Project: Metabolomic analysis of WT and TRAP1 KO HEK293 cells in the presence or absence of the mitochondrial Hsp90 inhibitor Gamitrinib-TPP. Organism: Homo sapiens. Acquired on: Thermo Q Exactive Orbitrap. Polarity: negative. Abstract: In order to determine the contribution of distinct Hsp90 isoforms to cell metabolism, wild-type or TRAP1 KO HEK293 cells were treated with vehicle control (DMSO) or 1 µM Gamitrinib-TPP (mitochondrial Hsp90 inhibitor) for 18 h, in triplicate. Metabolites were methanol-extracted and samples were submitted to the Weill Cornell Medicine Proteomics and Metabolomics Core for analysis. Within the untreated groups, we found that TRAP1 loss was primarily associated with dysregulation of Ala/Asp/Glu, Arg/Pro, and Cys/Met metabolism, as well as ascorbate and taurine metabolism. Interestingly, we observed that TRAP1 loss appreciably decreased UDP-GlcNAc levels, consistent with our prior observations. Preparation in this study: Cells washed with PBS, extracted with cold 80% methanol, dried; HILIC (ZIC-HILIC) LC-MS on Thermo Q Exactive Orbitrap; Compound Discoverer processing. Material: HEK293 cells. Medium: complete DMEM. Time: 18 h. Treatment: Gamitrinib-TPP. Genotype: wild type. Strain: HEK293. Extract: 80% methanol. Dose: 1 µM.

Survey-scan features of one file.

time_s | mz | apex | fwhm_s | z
443 | 321.081 | 2.6e4 | 6 | -
444 | 155.009 | 2.8e4 | 40 | -
444 | 131.986 | 2.6e4 | 25 | -
445 | 91.030 | 4.7e4 | 11 | -
445 | 464.113 | 4.6e4 | 12 | -
445 | 398.084 | 3.2e4 | 11 | -
445 | 218.118 | 2.9e4 | 10 | -
445 | 169.051 | 2.6e4 | 145 | -
447 | 269.013 | 2.7e4 | 10 | -
448 | 141.022 | 6.0e4 | 20 | -
448 | 447.035 | 3.4e4 | 10 | -
448 | 102.031 | 2.9e4 | 53 | -
448 | 224.023 | 2.6e4 | 45 | -
449 | 238.994 | 3.3e4 | 64 | -
449 | 183.041 | 2.6e4 | 11 | -
449 | 207.078 | 2.5e4 | 15 | -
450 | 141.011 | 6.6e4 | 42 | -
450 | 212.054 | 5.8e4 | 13 | -
452 | 196.073 | 1.1e5 | 13 | -
452 | 283.128 | 3.3e4 | 10 | -
453 | 141.030 | 1.4e5 | 22 | -
453 | 148.008 | 1.2e5 | 14 | -
454 | 334.086 | 6.3e4 | 19 | -
454 | 147.066 | 6.3e4 | 17 | -
454 | 119.039 | 3.3e4 | 24 | -
454 | 274.097 | 2.7e4 | 32 | -
455 | 354.102 | 1.3e5 | 39 | -
455 | 360.990 | 2.8e4 | 30 | -
457 | 121.051 | 9.7e4 | 16 | -
457 | 130.102 | 4.7e4 | 12 | -
457 | 142.026 | 4.5e4 | 47 | -
457 | 295.097 | 3.9e4 | 15 | -
457 | 447.170 | 3.4e4 | 11 | -
457 | 280.078 | 2.9e4 | 14 | -
457 | 130.070 | 2.8e4 | 7 | -
457 | 130.073 | 2.8e4 | 12 | -
458 | 188.046 | 2.0e5 | 39 | -
458 | 272.099 | 1.7e5 | 18 | 1
458 | 130.127 | 1.1e5 | 11 | -
458 | 162.042 | 3.0e4 | 25 | -
458 | 425.176 | 2.9e4 | 10 | -
458 | 523.155 | 2.8e4 | 12 | -
459 | 130.083 | 2.8e5 | 15 | -
459 | 376.097 | 1.0e5 | 16 | -
459 | 141.023 | 7.5e4 | 24 | -
459 | 518.109 | 6.0e4 | 29 | 1
459 | 365.167 | 5.7e4 | 12 | -
459 | 458.100 | 4.6e4 | 37 | -
459 | 343.172 | 3.2e4 | 9 | -
460 | 294.094 | 3.2e5 | 18 | -
460 | 181.072 | 2.9e5 | 16 | -
460 | 190.018 | 7.8e4 | 14 | -
460 | 436.105 | 7.6e4 | 21 | 1
460 | 216.088 | 6.7e4 | 23 | -
460 | 452.082 | 5.8e4 | 19 | -
460 | 507.178 | 3.5e4 | 9 | -
460 | 534.084 | 3.3e4 | 32 | -
460 | 355.104 | 3.2e4 | 16 | -
460 | 334.029 | 2.9e4 | 11 | -
460 | 165.041 | 2.8e4 | 48 | -
460 | 168.067 | 2.6e4 | 37 | -
461 | 144.067 | 2.3e5 | 15 | -
461 | 190.072 | 2.2e5 | 13 | 1
461 | 190.043 | 7.0e4 | 24 | -
461 | 304.053 | 5.7e4 | 21 | -
461 | 284.167 | 5.0e4 | 16 | -
461 | 352.105 | 2.9e4 | 129 | -
461 | 400.058 | 2.8e4 | 21 | -
463 | 130.125 | 8.0e4 | 15 | -
463 | 169.062 | 6.6e4 | 21 | -
463 | 130.097 | 4.9e4 | 15 | -
465 | 231.045 | 3.7e4 | 14 | -
467 | 94.990 | 1.1e5 | 18 | -
467 | 172.062 | 7.7e4 | 19 | -
467 | 91.030 | 5.1e4 | 18 | -
467 | 368.977 | 3.2e4 | 22 | -
467 | 403.000 | 2.8e4 | 38 | -
467 | 133.052 | 2.8e4 | 17 | -
468 | 178.018 | 7.2e4 | 15 | -
468 | 248.973 | 3.9e4 | 35 | -
468 | 269.013 | 2.7e4 | 14 | -
468 | 400.999 | 2.6e4 | 12 | -
469 | 236.992 | 1.1e5 | 162 | -
469 | 196.029 | 4.0e4 | 15 | -
469 | 206.082 | 4.0e4 | 13 | -
469 | 490.132 | 3.1e4 | 10 | -
470 | 148.044 | 2.9e5 | 8 | -
470 | 283.029 | 2.1e5 | 22 | -
470 | 365.032 | 1.0e5 | 18 | 1
470 | 141.023 | 7.2e4 | 29 | -
470 | 141.013 | 6.9e4 | 15 | -
470 | 202.109 | 6.4e4 | 22 | -
470 | 336.964 | 4.2e4 | 22 | -
470 | 282.135 | 3.0e4 | 10 | -
470 | 131.986 | 2.9e4 | 24 | -
470 | 119.039 | 2.6e4 | 12 | -
472 | 141.012 | 7.5e4 | 47 | -
472 | 320.997 | 3.3e4 | 53 | -
472 | 176.981 | 2.7e4 | 44 | -
473 | 408.128 | 6.8e4 | 15 | -
